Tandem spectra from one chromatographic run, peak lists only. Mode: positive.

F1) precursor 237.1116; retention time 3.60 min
(237.109,100)
(229.080,30)
(227.093,23)
(224.056,24)
(221.148,15)
(220.094,15)
(218.111,26)
(214.121,23)
(213.108,34)
(198.058,15)
(195.100,39)
(193.082,16)
(191.071,24)
(163.034,18)
(157.087,20)
(149.097,13)
(139.006,18)
(137.126,19)
(111.082,21)
(97.100,19)
(95.087,18)
(81.071,15)

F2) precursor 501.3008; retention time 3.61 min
(481.242,28)
(476.659,24)
(472.748,24)
(389.163,27)
(382.673,24)
(369.235,26)
(281.110,29)
(267.176,24)
(221.139,29)
(209.089,25)
(199.128,26)
(177.112,82)
(166.154,25)
(157.089,24)
(155.101,32)
(134.091,24)
(133.086,87)
(124.077,44)
(113.058,36)
(102.066,80)
(101.059,25)
(89.061,100)

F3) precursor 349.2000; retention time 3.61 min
(349.200,100)
(347.184,10)
(333.206,22)
(333.128,11)
(311.065,11)
(307.097,10)
(291.060,11)
(288.127,10)
(287.083,10)
(268.110,10)
(268.055,12)
(267.091,11)
(253.111,14)
(249.109,13)
(228.944,11)
(224.116,10)
(207.141,10)
(198.070,13)
(181.991,11)
(179.105,10)
(151.076,10)
(135.081,10)

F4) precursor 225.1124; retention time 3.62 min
(225.110,100)
(214.098,9)
(208.145,11)
(207.139,18)
(204.084,8)
(203.089,11)
(201.089,8)
(197.127,8)
(194.090,10)
(193.063,9)
(180.002,8)
(165.097,8)
(161.101,8)
(155.006,8)
(149.093,9)
(146.087,8)
(142.062,8)
(134.053,10)
(125.133,9)
(123.122,9)
(111.120,11)
(97.065,8)

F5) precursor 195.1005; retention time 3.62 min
(195.097,100)
(182.080,36)
(177.087,21)
(176.148,22)
(173.022,22)
(170.954,25)
(149.136,28)
(136.075,32)
(135.124,40)
(133.101,22)
(127.003,17)
(126.976,30)
(119.092,36)
(112.946,16)
(101.026,45)

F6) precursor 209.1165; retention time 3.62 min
(209.114,100)
(192.140,10)
(181.078,9)
(166.051,9)
(162.130,10)
(155.120,9)
(155.043,12)
(151.149,20)
(149.130,10)
(145.068,9)
(143.997,10)
(137.096,32)
(135.122,12)
(135.085,11)
(133.101,17)
(126.007,11)
(121.098,11)
(119.087,10)
(109.105,18)
(107.050,12)
(99.039,11)
(81.074,12)

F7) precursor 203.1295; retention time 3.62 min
(203.132,100)
(201.104,30)
(192.076,30)
(187.132,20)
(186.114,21)
(185.117,47)
(185.051,19)
(171.053,19)
(170.988,23)
(169.014,20)
(161.073,21)
(160.972,25)
(143.992,23)
(139.112,35)
(133.053,24)
(131.054,22)
(126.047,31)
(121.105,26)
(111.118,33)
(109.100,23)
(97.067,24)
(95.085,28)

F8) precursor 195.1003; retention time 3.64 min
(177.164,77)
(177.127,75)
(177.090,70)
(169.045,48)
(163.031,89)
(154.996,66)
(153.952,49)
(153.129,61)
(149.056,77)
(148.126,62)
(135.055,48)
(131.081,100)
(116.962,65)
(85.950,94)

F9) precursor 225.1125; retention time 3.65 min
(215.124,92)
(215.098,72)
(209.159,54)
(209.075,32)
(203.030,71)
(200.977,63)
(191.127,41)
(189.110,49)
(185.078,82)
(183.034,34)
(177.024,100)
(176.080,93)
(167.143,71)
(165.025,71)
(159.976,47)
(133.100,89)
(131.090,47)
(127.974,51)
(114.091,66)
(109.067,49)
(107.044,55)
(101.066,84)

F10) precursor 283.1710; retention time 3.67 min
(283.167,63)
(271.140,8)
(271.094,9)
(267.199,7)
(253.184,9)
(247.097,9)
(228.108,9)
(228.087,8)
(225.127,8)
(215.112,9)
(189.126,22)
(179.087,8)
(175.112,7)
(171.116,10)
(166.072,8)
(147.084,16)
(127.111,10)
(125.097,8)
(107.083,10)
(107.049,100)
(105.066,9)
(98.958,8)

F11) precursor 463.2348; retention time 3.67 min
(461.250,55)
(411.153,35)
(409.204,37)
(409.162,38)
(373.177,54)
(349.177,68)
(331.163,36)
(320.167,43)
(309.169,36)
(307.172,32)
(283.167,45)
(281.159,52)
(221.135,32)
(211.076,43)
(199.071,33)
(177.853,32)
(174.097,37)
(173.057,55)
(147.079,32)
(133.063,38)
(131.054,36)
(107.051,100)

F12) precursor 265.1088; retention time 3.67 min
(247.237,20)
(244.074,26)
(237.138,20)
(234.958,20)
(221.102,22)
(217.087,95)
(206.116,21)
(206.087,62)
(205.089,100)
(203.082,21)
(191.065,34)
(190.063,88)
(175.072,19)
(175.035,23)
(173.058,48)
(167.073,19)
(145.065,48)
(143.069,21)
(141.055,21)
(120.006,25)
(97.027,26)
(88.083,24)

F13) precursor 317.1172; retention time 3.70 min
(317.113,100)
(315.164,86)
(309.134,43)
(298.107,51)
(296.158,66)
(285.068,48)
(279.188,54)
(268.091,57)
(263.038,43)
(262.058,59)
(211.168,55)
(191.190,50)
(187.152,43)
(185.038,55)
(182.120,43)
(181.047,43)
(177.055,52)
(167.109,48)
(143.110,52)
(119.085,47)
(106.066,47)
(103.085,48)

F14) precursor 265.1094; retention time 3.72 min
(265.106,93)
(256.098,55)
(233.099,47)
(225.053,42)
(217.075,43)
(207.076,52)
(205.088,100)
(192.999,46)
(191.066,51)
(190.064,75)
(182.056,50)
(175.075,59)
(174.083,47)
(173.061,44)
(165.083,50)
(151.106,57)
(148.090,43)
(145.063,62)
(137.096,41)
(130.995,47)
(124.073,50)
(117.074,57)

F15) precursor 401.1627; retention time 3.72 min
(399.203,100)
(399.149,65)
(387.140,38)
(385.181,32)
(377.095,32)
(322.152,38)
(317.050,37)
(274.094,32)
(267.088,33)
(257.129,40)
(255.164,47)
(251.165,37)
(245.111,33)
(227.054,35)
(217.078,32)
(215.124,45)
(177.037,41)
(167.074,40)
(161.055,34)
(118.047,43)
(95.083,32)
(89.057,32)

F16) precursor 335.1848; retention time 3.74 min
(335.181,100)
(333.166,9)
(322.660,10)
(307.104,9)
(298.207,12)
(295.067,10)
(293.081,9)
(277.110,11)
(275.176,9)
(248.086,10)
(243.115,12)
(231.106,9)
(222.112,10)
(215.025,10)
(191.105,9)
(183.078,15)
(176.087,13)
(167.071,14)
(165.088,9)
(149.034,12)
(145.090,11)
(107.048,12)

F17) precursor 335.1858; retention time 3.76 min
(335.182,100)
(326.076,14)
(316.094,15)
(303.114,14)
(299.142,14)
(293.108,16)
(269.085,15)
(262.109,22)
(249.100,14)
(246.071,15)
(245.158,16)
(231.072,14)
(215.100,15)
(212.145,16)
(209.058,17)
(179.106,16)
(151.096,15)
(149.128,14)
(145.092,17)
(137.063,14)
(127.072,14)
(107.050,16)

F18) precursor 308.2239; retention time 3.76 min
(308.222,100)
(298.086,6)
(291.210,11)
(290.244,7)
(290.213,25)
(284.078,6)
(275.202,7)
(248.158,6)
(239.110,7)
(231.136,7)
(230.851,6)
(230.066,6)
(223.095,6)
(197.085,5)
(192.140,10)
(179.130,6)
(163.115,7)
(149.038,6)
(139.077,6)
(133.104,8)
(111.044,6)
(109.101,6)

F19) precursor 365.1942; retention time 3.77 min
(365.191,100)
(363.198,44)
(347.123,26)
(346.222,22)
(329.163,23)
(327.108,24)
(318.210,29)
(303.169,23)
(302.089,22)
(298.079,23)
(275.159,24)
(271.104,22)
(267.160,23)
(252.130,23)
(206.096,26)
(205.028,29)
(187.112,26)
(177.135,24)
(147.072,31)
(133.128,31)
(123.038,22)
(95.048,28)

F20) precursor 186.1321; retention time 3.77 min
(176.048,24)
(163.945,25)
(163.117,100)
(161.966,21)
(159.089,22)
(152.986,27)
(149.131,28)
(145.954,21)
(145.102,33)
(143.815,30)
(143.000,30)
(132.968,21)
(127.977,33)
(127.093,73)
(123.119,25)
(118.944,28)
(118.026,20)
(117.980,25)
(114.958,22)
(109.105,30)
(107.085,27)
(88.038,23)

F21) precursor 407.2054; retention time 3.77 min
(407.208,100)
(405.231,47)
(391.274,19)
(349.109,17)
(307.192,16)
(279.055,17)
(266.074,17)
(257.151,17)
(255.097,16)
(251.124,42)
(249.116,16)
(247.134,21)
(227.135,17)
(212.070,22)
(209.118,18)
(207.103,16)
(177.124,17)
(174.099,16)
(166.123,16)
(166.092,17)
(146.094,23)
(125.095,19)

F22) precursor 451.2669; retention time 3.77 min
(451.261,100)
(449.251,60)
(437.248,17)
(435.233,17)
(435.132,20)
(433.255,21)
(431.305,17)
(401.118,17)
(393.727,18)
(393.228,25)
(379.201,21)
(336.185,22)
(335.366,23)
(331.123,18)
(323.231,16)
(316.069,16)
(283.165,20)
(251.120,16)
(206.127,16)
(199.121,16)
(153.091,28)
(139.079,17)

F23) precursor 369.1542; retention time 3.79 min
(369.152,100)
(367.233,8)
(367.203,15)
(367.133,9)
(362.197,7)
(357.120,9)
(348.418,8)
(309.180,9)
(287.169,7)
(272.199,7)
(265.178,6)
(252.115,7)
(251.129,7)
(251.072,6)
(236.988,8)
(229.053,7)
(201.112,7)
(182.050,7)
(125.104,7)
(111.080,8)
(99.048,7)
(93.058,8)

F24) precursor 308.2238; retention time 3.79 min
(308.222,100)
(306.139,16)
(306.007,12)
(292.201,11)
(291.228,23)
(290.214,36)
(289.105,17)
(270.095,12)
(263.201,13)
(262.223,21)
(259.083,14)
(257.157,14)
(249.111,13)
(233.149,12)
(205.194,12)
(195.132,12)
(192.154,11)
(171.092,15)
(165.127,12)
(153.089,12)
(125.097,12)
(99.061,14)

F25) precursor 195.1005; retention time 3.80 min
(195.101,100)
(177.122,6)
(177.055,2)
(174.118,1)
(173.978,6)
(172.094,7)
(163.064,7)
(163.041,7)
(161.991,7)
(160.057,6)
(154.999,7)
(153.111,9)
(151.055,7)
(151.001,5)
(150.085,6)
(142.043,7)
(107.050,6)
(104.037,5)
(95.126,4)
(89.059,6)

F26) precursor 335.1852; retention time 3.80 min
(335.184,100)
(333.157,5)
(328.171,7)
(325.663,7)
(319.187,6)
(300.165,7)
(258.107,6)
(241.096,6)
(235.120,7)
(228.093,6)
(217.084,5)
(206.153,7)
(206.096,6)
(205.085,6)
(204.129,6)
(204.081,5)
(162.065,5)
(161.093,5)
(139.147,6)
(127.113,6)
(115.091,6)
(99.053,7)

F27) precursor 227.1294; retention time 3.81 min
(227.126,100)
(215.086,17)
(209.113,27)
(209.072,20)
(208.078,28)
(207.114,22)
(205.094,21)
(195.073,20)
(185.100,21)
(181.117,17)
(173.139,17)
(167.125,19)
(163.110,23)
(153.094,18)
(149.058,18)
(137.056,30)
(136.068,21)
(133.108,17)
(125.099,17)
(122.117,21)
(117.980,24)
(95.089,19)

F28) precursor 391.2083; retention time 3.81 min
(391.211,100)
(389.191,28)
(375.146,18)
(372.263,17)
(354.269,28)
(351.096,19)
(345.220,21)
(341.105,23)
(331.123,18)
(314.187,18)
(304.154,18)
(285.115,18)
(277.090,17)
(255.078,20)
(217.084,45)
(205.120,19)
(203.087,18)
(201.010,20)
(197.084,16)
(189.050,18)
(148.083,21)
(109.099,19)

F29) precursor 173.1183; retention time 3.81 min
(173.117,15)
(171.064,7)
(167.009,7)
(156.108,6)
(155.107,100)
(155.080,10)
(153.028,7)
(150.034,8)
(150.012,7)
(137.096,15)
(133.060,7)
(132.003,8)
(127.106,7)
(119.087,14)
(113.063,7)
(111.042,7)
(99.080,12)
(97.104,6)
(96.091,7)
(95.087,26)
(95.054,8)
(93.069,8)

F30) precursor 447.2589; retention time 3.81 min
(447.257,100)
(445.214,7)
(431.236,10)
(429.209,9)
(417.757,9)
(413.221,9)
(389.253,9)
(357.244,9)
(327.119,7)
(298.121,8)
(277.135,8)
(250.090,9)
(249.114,8)
(227.124,12)
(221.078,7)
(213.114,7)
(191.066,8)
(190.121,8)
(182.085,7)
(149.092,7)
(142.104,8)
(99.047,9)

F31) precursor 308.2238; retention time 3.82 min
(308.224,100)
(292.195,19)
(290.211,23)
(289.159,20)
(273.221,19)
(271.159,21)
(270.122,21)
(268.048,21)
(247.181,22)
(246.153,21)
(242.867,22)
(238.081,19)
(211.164,24)
(208.141,22)
(193.127,22)
(189.140,23)
(167.066,20)
(155.108,27)
(151.079,29)
(141.001,23)
(129.983,23)
(128.111,33)

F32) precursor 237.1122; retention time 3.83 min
(237.111,100)
(235.208,9)
(229.077,6)
(228.105,13)
(219.103,9)
(211.062,13)
(207.094,11)
(200.100,8)
(195.098,17)
(191.143,12)
(185.095,11)
(173.092,13)
(163.072,9)
(161.126,11)
(160.069,18)
(155.098,8)
(150.053,13)
(142.123,9)
(125.059,12)
(123.084,8)
(107.050,13)
(101.020,9)

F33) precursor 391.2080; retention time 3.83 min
(391.208,100)
(389.198,99)
(367.122,27)
(358.091,29)
(357.236,28)
(354.245,28)
(353.185,30)
(342.080,27)
(306.160,34)
(299.145,26)
(289.081,27)
(277.113,28)
(245.164,31)
(235.080,29)
(233.079,29)
(191.036,28)
(178.086,30)
(171.004,25)
(168.042,27)
(149.021,41)
(126.107,26)
(99.047,54)

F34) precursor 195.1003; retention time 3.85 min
(195.099,100)
(191.006,18)
(184.045,15)
(177.122,11)
(173.087,16)
(169.124,17)
(164.968,16)
(160.074,6)
(158.069,15)
(155.068,19)
(151.079,17)
(151.035,7)
(141.084,17)
(136.079,14)
(134.935,13)
(134.030,7)
(133.108,15)
(113.061,9)
(109.067,16)
(108.957,11)
(99.079,17)
(81.072,20)

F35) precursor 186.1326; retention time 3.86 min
(186.132,40)
(181.951,56)
(181.125,58)
(179.983,56)
(170.081,42)
(165.117,35)
(165.073,44)
(163.968,49)
(163.945,42)
(163.114,83)
(162.011,46)
(161.971,38)
(145.101,100)
(141.998,48)
(139.077,49)
(128.966,37)
(128.948,48)
(117.977,37)
(116.969,45)
(112.030,54)
(99.065,37)
(98.050,51)

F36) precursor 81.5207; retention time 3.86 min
(80.013,13)
(79.017,100)

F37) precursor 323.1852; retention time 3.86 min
(321.179,77)
(316.105,81)
(313.126,87)
(307.190,97)
(306.205,78)
(305.123,84)
(304.189,73)
(284.168,84)
(266.146,94)
(261.185,86)
(241.151,87)
(237.111,97)
(230.039,84)
(215.152,95)
(209.115,100)
(201.126,87)
(193.124,80)
(183.069,77)
(179.068,83)
(177.095,73)
(175.109,86)
(151.111,84)

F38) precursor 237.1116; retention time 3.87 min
(237.112,100)
(224.101,17)
(220.062,16)
(219.109,16)
(217.105,17)
(216.080,18)
(214.176,17)
(209.020,15)
(207.046,20)
(203.144,19)
(201.061,16)
(198.858,20)
(197.127,13)
(195.113,20)
(191.119,16)
(176.103,23)
(171.017,14)
(170.029,16)
(165.055,17)
(143.083,14)
(125.134,19)
(123.084,20)

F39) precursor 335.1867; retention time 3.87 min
(335.184,100)
(333.172,17)
(319.196,12)
(312.137,12)
(311.072,13)
(295.132,12)
(295.105,14)
(291.122,11)
(277.147,13)
(260.071,14)
(255.085,12)
(246.094,13)
(235.141,15)
(228.123,16)
(201.025,11)
(192.110,13)
(175.070,12)
(168.071,12)
(165.982,18)
(128.104,13)
(125.096,14)
(109.061,16)

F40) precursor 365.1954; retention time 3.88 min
(365.192,100)
(363.213,88)
(349.221,36)
(347.179,43)
(331.188,47)
(320.179,31)
(320.095,35)
(303.027,33)
(302.705,39)
(301.121,47)
(293.209,54)
(281.150,34)
(276.203,31)
(251.133,56)
(249.147,36)
(231.079,30)
(191.061,40)
(190.132,31)
(181.047,31)
(180.085,30)
(151.077,34)
(149.092,37)

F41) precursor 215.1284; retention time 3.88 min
(206.119,95)
(199.102,64)
(198.120,37)
(197.117,100)
(175.022,52)
(170.123,57)
(169.166,70)
(169.122,50)
(169.084,50)
(152.081,65)
(151.109,80)
(150.012,49)
(140.083,80)
(133.102,60)
(127.070,55)
(127.010,59)
(125.099,69)
(107.081,64)
(105.070,80)
(100.080,52)
(95.100,65)
(91.049,65)

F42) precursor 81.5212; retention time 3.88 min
(79.032,25)
(79.017,100)
(78.993,31)

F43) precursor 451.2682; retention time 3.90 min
(451.270,100)
(449.246,53)
(443.182,10)
(432.224,15)
(431.229,11)
(429.802,11)
(393.221,13)
(335.179,12)
(333.210,10)
(329.113,10)
(316.169,10)
(312.151,11)
(298.128,10)
(279.195,13)
(275.163,12)
(261.136,15)
(231.126,15)
(207.109,14)
(196.103,12)
(167.112,13)
(133.085,12)
(127.115,12)

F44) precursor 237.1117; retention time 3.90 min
(237.113,100)
(233.068,18)
(231.106,25)
(227.064,20)
(224.116,23)
(222.053,29)
(221.117,21)
(221.090,21)
(219.133,15)
(213.115,26)
(207.931,25)
(204.073,30)
(201.098,15)
(195.070,32)
(193.966,8)
(186.062,25)
(168.057,43)
(163.044,33)
(161.106,21)
(157.104,20)
(137.094,28)
(118.091,25)

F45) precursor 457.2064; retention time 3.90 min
(457.205,100)
(455.177,18)
(439.249,28)
(438.198,18)
(429.270,17)
(425.143,16)
(420.961,19)
(416.286,20)
(379.670,15)
(352.405,20)
(335.097,17)
(320.704,17)
(320.077,15)
(299.129,18)
(271.173,17)
(227.130,21)
(194.066,16)
(191.080,17)
(186.095,26)
(162.128,16)
(154.125,16)
(153.092,19)

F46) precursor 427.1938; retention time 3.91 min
(427.194,100)
(425.257,36)
(425.211,45)
(407.240,12)
(392.228,11)
(388.167,12)
(349.672,13)
(332.152,12)
(297.201,12)
(283.160,13)
(246.069,13)
(235.132,15)
(210.083,13)
(209.080,19)
(194.035,14)
(173.077,13)
(173.051,11)
(168.115,14)
(168.078,12)
(141.093,12)
(137.061,13)
(132.109,12)

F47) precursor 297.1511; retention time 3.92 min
(297.152,100)
(295.175,14)
(295.152,14)
(287.118,15)
(284.105,14)
(280.217,14)
(279.222,14)
(279.142,52)
(279.012,14)
(268.270,14)
(257.256,27)
(251.106,14)
(237.090,41)
(227.091,16)
(223.076,34)
(219.079,23)
(211.083,19)
(200.067,14)
(165.096,14)
(139.114,14)
(132.109,15)
(99.083,15)

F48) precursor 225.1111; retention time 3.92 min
(225.112,100)
(214.091,13)
(209.153,7)
(207.152,7)
(203.016,10)
(199.018,8)
(192.097,10)
(189.135,7)
(186.060,6)
(184.989,8)
(183.975,10)
(183.096,9)
(181.120,8)
(180.836,6)
(163.080,6)
(161.966,8)
(161.134,8)
(143.050,8)
(111.043,8)
(109.067,7)
(107.087,8)
(105.070,6)

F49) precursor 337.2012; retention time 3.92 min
(337.200,100)
(335.250,5)
(335.223,11)
(319.193,5)
(304.047,5)
(303.145,5)
(297.143,5)
(295.077,5)
(278.132,4)
(266.101,4)
(260.196,4)
(227.097,6)
(225.112,5)
(223.131,6)
(213.126,7)
(153.089,6)
(127.109,6)
(111.082,5)
(109.099,5)
(107.087,5)
(101.072,5)
(90.949,5)

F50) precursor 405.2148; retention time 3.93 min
(403.170,34)
(398.723,32)
(387.204,100)
(385.229,27)
(369.238,29)
(315.136,24)
(247.134,24)
(246.148,23)
(245.138,24)
(244.174,23)
(231.126,37)
(225.118,24)
(217.109,48)
(213.116,64)
(192.079,28)
(177.109,25)
(143.069,34)
(125.095,43)
(125.058,53)
(111.073,26)
(95.044,24)
(89.063,31)

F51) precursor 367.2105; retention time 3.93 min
(367.210,100)
(365.192,36)
(365.141,19)
(333.198,17)
(322.181,18)
(320.164,18)
(288.178,25)
(271.107,17)
(269.171,17)
(268.208,19)
(265.137,17)
(227.109,18)
(223.139,19)
(222.089,17)
(220.987,17)
(214.139,18)
(195.182,16)
(171.077,35)
(159.126,17)
(151.069,25)
(140.107,20)
(95.086,26)

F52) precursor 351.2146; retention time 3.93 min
(351.214,100)
(349.197,76)
(333.158,23)
(330.121,23)
(328.110,28)
(293.166,23)
(286.185,22)
(269.043,23)
(262.151,23)
(259.186,23)
(258.110,32)
(215.057,26)
(210.104,24)
(202.087,23)
(191.069,28)
(186.049,24)
(185.130,22)
(166.090,23)
(153.060,24)
(123.044,41)
(113.059,24)
(105.034,25)

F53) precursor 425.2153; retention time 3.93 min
(425.209,100)
(423.233,62)
(423.193,30)
(256.100,21)
(255.136,24)
(240.191,22)
(225.105,55)
(219.148,22)
(217.146,26)
(215.185,21)
(209.079,45)
(208.101,21)
(207.134,20)
(205.077,22)
(199.097,24)
(199.032,22)
(162.060,24)
(159.066,23)
(155.108,21)
(141.962,21)
(123.041,25)
(109.065,34)

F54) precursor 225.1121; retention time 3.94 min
(225.110,100)
(212.075,5)
(209.152,7)
(207.139,5)
(207.100,5)
(204.078,5)
(193.099,6)
(192.074,5)
(192.057,5)
(186.097,5)
(185.098,6)
(184.964,6)
(184.078,5)
(183.075,5)
(182.998,5)
(161.047,5)
(157.077,5)
(145.054,6)
(121.028,5)
(119.960,5)
(109.042,7)
(97.972,5)

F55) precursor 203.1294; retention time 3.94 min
(203.127,67)
(192.105,23)
(187.152,17)
(187.052,17)
(186.116,17)
(185.120,100)
(175.090,22)
(173.066,25)
(162.085,17)
(157.123,38)
(157.090,20)
(153.925,14)
(139.073,44)
(129.094,23)
(121.068,33)
(114.952,10)
(111.078,21)
(101.064,24)
(95.089,13)
(85.028,12)

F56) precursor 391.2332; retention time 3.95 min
(389.195,100)
(382.728,40)
(373.224,88)
(369.088,43)
(305.175,41)
(262.122,47)
(245.140,95)
(231.123,97)
(227.148,45)
(227.123,50)
(224.131,43)
(217.147,66)
(191.102,41)
(171.099,61)
(167.107,40)
(157.088,42)
(143.112,80)
(139.074,54)
(137.072,42)
(127.108,39)
(125.098,67)
(107.085,81)

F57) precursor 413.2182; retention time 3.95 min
(413.214,100)
(411.262,14)
(390.314,14)
(381.926,13)
(378.244,13)
(377.234,13)
(372.084,13)
(370.110,14)
(336.143,14)
(274.110,15)
(267.119,11)
(243.173,12)
(223.134,12)
(212.096,12)
(211.090,11)
(175.118,13)
(170.110,14)
(165.106,13)
(115.054,14)
(108.053,11)
(101.060,11)
(98.970,14)

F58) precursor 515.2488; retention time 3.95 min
(515.246,100)
(513.272,23)
(513.231,31)
(513.193,23)
(479.235,20)
(454.252,15)
(441.236,17)
(373.352,15)
(373.213,17)
(348.110,16)
(318.100,17)
(313.827,16)
(270.102,15)
(226.084,18)
(219.135,16)
(211.097,19)
(203.070,14)
(175.112,17)
(139.077,16)
(123.115,16)
(113.058,15)
(111.080,16)

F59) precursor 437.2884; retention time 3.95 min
(437.290,100)
(435.236,99)
(419.277,19)
(417.256,27)
(384.099,23)
(378.240,18)
(368.106,15)
(318.199,16)
(315.094,16)
(293.169,18)
(293.145,15)
(291.162,16)
(254.182,16)
(247.209,15)
(209.075,15)
(201.132,19)
(195.104,23)
(181.077,17)
(172.080,19)
(142.069,19)
(123.044,15)
(117.057,16)

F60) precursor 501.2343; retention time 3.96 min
(486.301,68)
(484.245,72)
(456.537,63)
(453.345,59)
(449.155,65)
(443.152,58)
(440.224,100)
(419.121,58)
(405.270,95)
(339.072,71)
(307.778,70)
(305.186,68)
(302.182,70)
(296.086,74)
(260.080,77)
(249.115,69)
(229.077,77)
(218.164,70)
(195.056,63)
(153.094,59)
(123.044,89)
(89.062,70)

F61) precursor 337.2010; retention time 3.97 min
(337.199,100)
(335.188,13)
(335.144,11)
(328.668,7)
(320.112,7)
(281.186,6)
(276.107,6)
(275.862,7)
(275.112,6)
(273.139,8)
(273.043,8)
(253.073,7)
(235.125,8)
(223.139,10)
(217.128,6)
(204.815,8)
(169.087,7)
(167.074,8)
(153.089,6)
(119.052,6)
(115.054,8)
(97.106,6)

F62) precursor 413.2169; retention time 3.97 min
(413.213,100)
(411.207,8)
(404.085,7)
(391.676,8)
(372.237,7)
(367.316,7)
(314.172,7)
(307.240,7)
(297.193,7)
(269.150,8)
(267.114,8)
(260.076,8)
(243.155,7)
(237.107,8)
(217.154,7)
(211.100,7)
(193.104,9)
(165.055,7)
(163.077,7)
(157.102,7)
(133.099,7)
(109.100,9)

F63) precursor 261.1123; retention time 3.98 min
(261.112,100)
(250.128,9)
(245.083,8)
(243.124,10)
(239.094,10)
(227.087,8)
(219.097,8)
(217.078,13)
(197.121,8)
(193.005,9)
(190.049,9)
(185.054,13)
(165.103,9)
(162.031,8)
(153.123,10)
(153.052,9)
(147.118,11)
(133.099,10)
(130.995,8)
(110.977,9)
(99.046,11)
(85.103,9)

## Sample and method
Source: Homo sapiens
Acquired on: maXis
Material: phone surface swab
Method: maXis Impact, ESI positive
Time: 4 months after first collection (Time2)
Extract: ethanol-water (1:1)
Project: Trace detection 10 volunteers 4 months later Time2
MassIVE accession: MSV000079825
